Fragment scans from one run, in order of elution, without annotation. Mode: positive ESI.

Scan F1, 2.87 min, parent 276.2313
# Ion m/z	relative abundance
261.990	100.0
259.993	99.5
260.997	40.8
195.095	31.6
158.956	30.6
177.924	29.1
205.099	27.7
172.939	27.2
174.048	27.2
136.086	26.7
130.156	26.2
262.989	25.7
161.093	24.8
203.151	24.8
160.980	24.3
222.032	24.3
199.092	23.8
235.996	23.8
274.318	23.8
140.145	23.3
212.060	23.3
220.102	23.3
174.907	22.3
237.108	22.3
117.978	21.8
178.067	21.8
178.998	21.8
233.067	21.8

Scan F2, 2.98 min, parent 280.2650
# Ion m/z	relative abundance
280.264	100.0
205.135	18.5
278.173	12.1
278.142	11.4
248.192	11.2
269.031	9.6
109.102	8.5
278.212	8.3
141.098	8.0
107.064	7.9
138.070	7.9
151.072	7.9
229.146	7.7
120.091	7.4
207.073	7.4
217.116	7.4
167.082	7.3
50.992	7.1
116.002	7.1
105.031	6.8
115.922	6.8
277.104	6.8
188.081	6.7
219.097	6.7
223.095	6.7
105.068	6.5
144.078	6.5
160.988	6.5

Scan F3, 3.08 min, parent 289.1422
# Ion m/z	relative abundance
289.141	100.0
229.118	12.5
194.986	7.6
218.131	7.4
92.098	7.1
287.176	7.1
231.135	6.5
239.106	6.4
287.314	6.2
139.037	6.0
247.090	6.0
238.928	5.9
46.057	5.2
184.117	5.2
195.144	5.2
255.173	5.2
65.061	5.1
71.049	5.1
215.076	4.8
209.163	4.7
253.136	4.7
129.052	4.6
210.082	4.6
287.124	4.6
137.094	4.5
178.923	4.5
275.126	4.5
97.095	4.4

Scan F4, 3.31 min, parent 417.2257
# Ion m/z	relative abundance
417.223	100.0
237.147	8.8
143.088	8.5
291.101	6.6
121.037	6.5
240.153	6.4
265.150	6.4
410.805	6.4
314.163	6.2
315.109	5.9
130.126	5.7
142.935	5.7
181.054	5.7
109.017	5.5
299.236	5.3
348.171	5.3
287.159	5.2
165.061	5.1
247.084	5.1
260.128	5.1
317.172	5.1
339.021	5.1
353.199	5.1
166.075	5.0
289.132	5.0
305.138	5.0
357.184	5.0
360.229	5.0

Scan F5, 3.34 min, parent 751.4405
# Ion m/z	relative abundance
387.211	100.0
388.216	33.5
360.122	15.1
499.274	11.3
267.098	9.9
357.239	9.9
417.223	9.4
463.187	9.4
355.132	9.2
748.426	9.2
319.157	8.8
714.491	8.8
285.227	8.6
336.805	8.6
481.661	8.6
243.950	8.2
350.861	8.0
260.103	7.8
353.072	7.8
388.162	7.8
389.155	7.8
487.220	7.8
302.083	7.6
333.014	7.6
356.915	7.6
386.212	7.6
418.233	7.6
424.225	7.3

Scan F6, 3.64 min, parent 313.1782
# Ion m/z	relative abundance
313.178	100.0
311.171	10.9
187.067	10.4
261.929	8.0
304.190	7.9
87.110	7.2
235.113	6.9
131.088	6.6
311.133	6.6
293.194	6.5
143.000	6.3
168.955	6.2
237.085	6.2
288.872	6.2
298.740	6.1
103.945	5.9
136.977	5.9
167.989	5.9
252.140	5.9
311.312	5.9
161.091	5.8
211.030	5.8
310.319	5.8
103.908	5.6
232.884	5.6
142.069	5.5
149.019	5.5
163.073	5.5

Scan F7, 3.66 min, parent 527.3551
# Ion m/z	relative abundance
527.354	100.0
258.132	11.9
347.993	11.3
302.124	10.7
381.280	10.5
417.218	10.3
251.186	10.0
313.168	9.8
360.886	9.6
525.623	9.6
515.972	9.0
161.096	8.8
231.178	8.8
315.166	8.8
297.177	8.6
363.161	8.6
185.093	8.2
185.166	8.2
210.137	8.2
283.867	8.2
483.218	7.9
357.197	7.7
367.197	7.7
255.138	7.5
525.089	7.5
525.267	7.5
329.121	7.3
361.737	7.3

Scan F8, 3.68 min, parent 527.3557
# Ion m/z	relative abundance
527.353	100.0
254.160	8.2
252.254	6.0
375.322	5.5
222.257	5.4
417.196	5.1
241.943	4.9
223.065	4.8
358.222	4.8
510.511	4.7
251.177	4.6
306.753	4.6
188.070	4.5
447.234	4.5
227.003	4.3
227.104	4.3
289.136	4.3
428.034	4.3
434.415	4.3
227.174	4.2
251.114	4.2
290.684	4.1
374.902	4.1
251.083	4.0
397.130	4.0
415.892	3.9
186.091	3.8
255.997	3.8

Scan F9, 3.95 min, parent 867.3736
# Ion m/z	relative abundance
453.167	100.0
454.170	24.7
455.165	11.0
437.191	4.1
456.170	4.0
460.232	2.8
425.156	2.2
400.660	2.0
448.072	2.0
452.884	1.9
355.199	1.8
373.210	1.8
451.720	1.8
744.745	1.8
452.515	1.8
432.203	1.7
730.884	1.7
808.543	1.7
451.517	1.6
428.174	1.6
452.945	1.6
257.126	1.5
301.084	1.5
428.252	1.5
165.873	1.4
460.010	1.4
490.159	1.4
865.188	1.4

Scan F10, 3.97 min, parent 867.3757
# Ion m/z	relative abundance
453.168	100.0
454.170	26.1
455.169	18.9
437.190	10.5
438.188	4.0
452.677	3.4
456.173	3.2
331.350	2.1
453.016	2.1
594.241	2.1
396.175	1.9
404.277	1.9
231.944	1.9
495.090	1.9
353.125	1.8
621.849	1.8
410.351	1.7
574.922	1.7
456.157	1.7
703.027	1.7
457.182	1.7
411.194	1.6
460.245	1.6
539.097	1.6
323.739	1.6
728.745	1.6
811.064	1.6
356.191	1.5

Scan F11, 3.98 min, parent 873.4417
# Ion m/z	relative abundance
437.194	100.0
438.197	28.1
455.175	11.5
459.236	9.2
456.171	8.3
453.167	4.4
277.134	4.2
440.188	3.8
207.105	3.6
439.203	3.6
454.175	3.6
805.514	3.6
449.169	3.2
313.194	3.1
433.222	3.1
435.204	3.1
368.984	3.0
227.952	2.9
222.065	2.9
126.056	2.7
410.718	2.7
327.146	2.6
495.014	2.6
794.811	2.6
355.185	2.5
407.144	2.5
258.965	2.4
331.103	2.4

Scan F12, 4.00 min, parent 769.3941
# Ion m/z	relative abundance
437.194	100.0
438.196	27.6
355.186	22.6
429.229	4.0
439.196	3.8
353.177	3.8
337.175	3.7
263.226	3.4
437.121	3.4
440.213	3.3
324.864	3.1
372.122	3.1
765.468	3.1
384.903	3.0
352.931	2.9
389.898	2.9
437.287	2.9
287.761	2.9
336.814	2.9
439.258	2.9
543.440	2.9
115.903	2.8
438.093	2.8
459.245	2.8
103.850	2.6
392.713	2.6
409.114	2.6
285.113	2.5

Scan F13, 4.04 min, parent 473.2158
# Ion m/z	relative abundance
473.211	100.0
413.186	16.6
353.175	12.6
471.262	9.5
173.072	9.1
437.215	9.1
201.122	8.7
203.111	8.5
360.209	8.3
288.131	8.0
331.211	7.7
470.748	7.7
121.096	7.5
230.165	7.5
235.135	7.5
329.905	7.5
119.087	7.3
193.120	7.3
396.785	7.2
153.114	7.0
163.111	7.0
328.237	7.0
385.188	6.8
432.037	6.8
139.030	6.7
241.021	6.7
354.172	6.7
404.901	6.7

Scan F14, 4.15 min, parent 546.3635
# Ion m/z	relative abundance
546.362	100.0
405.286	10.5
205.079	9.9
314.212	8.5
121.067	8.2
293.190	8.2
305.044	8.2
518.393	8.2
405.338	8.0
266.210	7.8
388.377	7.8
432.277	7.8
134.097	7.5
446.237	7.5
301.067	7.3
305.173	7.2
105.068	7.0
250.109	7.0
468.065	7.0
300.156	6.8
302.204	6.8
347.203	6.8
216.081	6.7
519.387	6.7
302.117	6.5
305.667	6.5
377.218	6.5
315.374	6.3

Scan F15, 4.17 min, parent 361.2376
# Ion m/z	relative abundance
359.240	100.0
361.242	19.3
128.057	8.1
173.132	7.6
256.109	7.3
325.251	7.3
139.074	6.8
323.652	6.8
211.138	6.7
174.145	6.3
141.079	6.2
197.139	6.0
137.045	5.8
258.289	5.8
230.198	5.7
326.178	5.7
145.107	5.5
194.103	5.5
117.071	5.4
239.177	5.1
267.925	5.1
272.209	5.1
358.960	5.1
183.113	5.0
151.023	4.9
185.133	4.9
242.150	4.9
279.099	4.9

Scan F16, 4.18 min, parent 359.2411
# Ion m/z	relative abundance
359.241	100.0
357.205	10.7
265.200	4.3
190.996	3.3
184.120	3.0
132.083	2.9
207.110	2.9
147.080	2.8
158.102	2.8
207.139	2.8
120.082	2.7
191.098	2.7
105.072	2.7
180.086	2.7
327.199	2.7
147.027	2.6
177.857	2.6
219.029	2.6
122.097	2.5
356.025	2.5
83.120	2.5
142.076	2.5
242.996	2.5
246.221	2.5
319.658	2.5
357.276	2.5
198.192	2.4
216.898	2.4

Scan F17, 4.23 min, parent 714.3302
# Ion m/z	relative abundance
714.328	100.0
536.806	10.8
467.282	9.3
187.029	8.9
131.089	8.3
221.122	8.3
379.084	7.9
481.195	7.9
314.841	7.8
462.348	7.8
165.107	7.6
265.108	7.6
360.225	7.4
429.237	7.3
711.452	7.3
246.146	7.1
253.980	7.1
414.274	7.1
451.102	7.1
471.327	7.1
164.109	6.9
378.162	6.9
388.131	6.9
416.205	6.9
482.264	6.9
710.035	6.9
168.102	6.7
308.775	6.7

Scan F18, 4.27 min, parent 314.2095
# Ion m/z	relative abundance
314.209	100.0
127.097	8.1
185.104	7.3
297.149	7.3
175.078	6.6
243.142	6.6
172.118	6.4
162.976	6.2
267.059	6.2
185.028	6.0
108.057	5.8
152.018	5.8
238.140	5.8
173.012	5.7
179.979	5.7
245.101	5.7
275.727	5.6
167.138	5.4
212.158	5.3
184.938	5.2
271.953	5.2
123.081	4.9
297.187	4.8
145.093	4.6
251.893	4.6
235.127	3.9
281.188	3.2

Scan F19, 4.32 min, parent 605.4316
# Ion m/z	relative abundance
314.211	100.0
315.211	25.7
291.999	11.9
233.188	11.5
107.968	10.0
135.083	9.8
348.209	9.8
199.112	9.2
396.111	9.2
400.202	9.1
121.987	8.9
227.192	8.9
226.961	8.5
319.150	8.5
328.165	8.5
339.195	8.5
150.952	8.3
242.157	8.1
311.133	8.1
387.120	8.1
411.298	8.1
603.269	8.1
311.161	7.9
385.254	7.9
565.047	7.9
338.111	7.7
327.182	7.6
339.008	7.6

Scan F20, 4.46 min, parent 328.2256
# Ion m/z	relative abundance
328.225	100.0
251.206	15.9
285.280	10.6
268.199	9.2
244.140	9.1
203.105	8.7
267.214	7.7
252.209	6.2
269.219	6.2
185.139	6.0
177.088	5.9
313.145	5.5
312.293	5.4
131.086	5.3
70.964	5.2
219.751	5.2
154.860	5.0
173.161	5.0
252.912	5.0
326.379	5.0
183.111	4.8
270.240	4.8
198.136	4.5
239.226	4.5
155.094	4.4
300.788	4.4
259.987	4.2
225.154	4.1

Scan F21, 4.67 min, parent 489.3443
# Ion m/z	relative abundance
256.167	100.0
257.171	18.9
274.179	16.1
413.234	6.0
487.424	5.1
288.112	5.0
288.162	5.0
255.307	4.8
443.258	4.8
289.150	4.4
64.008	4.3
129.052	4.3
195.119	4.3
198.913	4.3
249.084	4.3
51.035	4.2
219.112	4.2
230.048	4.2
443.149	4.2
291.140	3.9
65.028	3.8
95.090	3.8
115.046	3.8
209.103	3.8
201.204	3.7
222.189	3.5
311.158	3.5
217.759	3.4

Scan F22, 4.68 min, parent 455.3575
# Ion m/z	relative abundance
256.167	100.0
222.183	33.8
257.169	16.1
274.172	14.6
223.185	8.5
256.215	6.4
411.109	6.2
396.158	5.8
365.198	5.3
138.976	5.0
358.881	4.7
447.862	4.6
231.063	4.5
399.207	4.5
133.058	4.4
252.842	4.3
318.084	4.3
221.125	4.1
313.046	4.1
356.213	4.0
388.342	4.0
155.141	3.9
231.972	3.9
255.145	3.8
348.146	3.8
397.190	3.8
257.104	3.7
389.348	3.7

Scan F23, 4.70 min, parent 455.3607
# Ion m/z	relative abundance
256.167	100.0
222.182	19.1
257.169	14.6
256.125	6.1
275.176	6.1
263.203	4.7
274.180	4.7
226.952	4.5
225.165	4.4
125.110	4.1
159.127	4.1
441.094	3.9
232.174	3.9
417.261	3.9
222.127	3.8
231.999	3.8
398.217	3.7
185.025	3.6
190.040	3.6
255.924	3.6
258.170	3.6
237.067	3.3
145.107	3.2
341.309	3.2
199.059	3.1
399.147	3.1
93.894	3.0
167.126	3.0

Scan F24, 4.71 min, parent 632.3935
# Ion m/z	relative abundance
399.214	100.0
339.194	44.8
400.220	30.2
340.196	14.1
226.949	11.3
299.204	8.7
273.129	8.0
401.224	7.6
125.058	6.4
397.249	6.4
166.093	6.1
398.754	6.1
125.104	6.0
231.117	6.0
430.915	6.0
336.148	5.9
262.964	5.8
328.187	5.6
78.979	5.5
189.128	5.4
112.984	5.3
196.107	5.2
235.080	5.2
395.110	5.2
365.163	5.0
402.203	5.0
433.208	5.0
447.849	5.0

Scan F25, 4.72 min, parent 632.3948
# Ion m/z	relative abundance
399.214	100.0
339.192	38.8
400.218	30.9
340.194	30.4
401.216	14.1
341.194	11.4
630.344	9.4
317.917	9.1
253.941	8.7
185.112	7.2
215.149	6.6
335.230	6.6
472.269	6.6
191.103	6.5
357.207	6.5
164.183	5.8
226.994	5.7
298.180	5.6
400.998	5.6
328.093	5.4
547.376	5.4
585.896	5.3
264.134	5.2
416.205	5.2
577.266	5.2
123.126	5.0
299.194	5.0
397.206	5.0

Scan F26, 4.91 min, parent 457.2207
# Ion m/z	relative abundance
397.201	100.0
398.199	25.0
399.214	14.2
256.171	13.4
210.132	8.4
131.173	8.3
259.022	8.0
295.113	7.8
108.086	7.7
397.150	7.7
339.195	7.5
455.183	7.5
388.331	7.3
437.199	7.3
59.973	7.2
415.203	7.2
263.129	7.0
337.179	7.0
373.836	6.9
389.265	6.9
387.257	6.7
337.117	6.6
187.154	6.4
203.855	6.4
213.128	6.4
171.125	6.1
200.136	6.1
261.105	6.1

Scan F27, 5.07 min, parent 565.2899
# Ion m/z	relative abundance
565.288	100.0
274.142	47.9
275.143	14.9
232.094	14.0
465.238	11.4
175.074	6.8
256.128	5.7
363.160	5.7
164.108	5.4
419.225	5.2
71.105	4.3
135.079	4.3
165.104	4.2
105.070	3.9
149.080	3.8
162.012	3.8
205.102	3.8
267.713	3.8
297.140	3.7
562.231	3.7
77.967	3.6
107.966	3.6
156.833	3.6
430.912	3.6
453.214	3.6
545.376	3.6
562.812	3.6
164.864	3.5

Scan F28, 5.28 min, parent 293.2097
# Ion m/z	relative abundance
293.209	100.0
275.199	11.4
291.189	10.7
137.054	8.6
246.115	8.1
276.204	8.1
231.036	7.8
112.087	7.2
198.958	7.2
185.071	6.9
165.127	6.0
169.100	6.0
115.058	5.9
183.111	5.9
184.963	5.9
140.015	5.7
245.142	5.7
291.153	5.7
163.105	5.6
254.211	5.6
268.078	5.6
115.967	5.4
158.961	5.4
176.855	5.4
55.042	5.3

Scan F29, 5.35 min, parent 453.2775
# Ion m/z	relative abundance
302.165	100.0
124.078	95.3
232.090	87.1
191.097	81.2
451.244	73.0
247.078	71.8
107.087	69.4
191.108	63.5
276.929	61.2
291.136	61.2
393.225	61.2
339.169	60.0
413.278	60.0
145.179	56.5
99.045	55.3
121.102	55.3
213.128	54.1
240.058	51.8
258.174	51.8
250.814	50.6
164.918	49.4
254.084	49.4
175.063	48.2
264.839	47.1
351.137	47.1
399.224	47.1
419.231	47.1
422.207	47.1

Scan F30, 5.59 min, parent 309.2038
# Ion m/z	relative abundance
309.205	100.0
307.165	11.5
225.111	10.9
283.170	10.2
147.858	10.0
265.863	10.0
105.076	9.6
303.881	8.8
307.253	8.8
255.132	8.6
249.115	8.4
171.080	8.2
307.104	8.2
186.901	7.8
195.074	7.8
265.166	7.6
147.080	7.0

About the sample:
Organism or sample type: Cyanobacteria
Mass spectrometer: maXis
Method: maXis instrument
Dataset: Cyanobacterial collection Plate31
MassIVE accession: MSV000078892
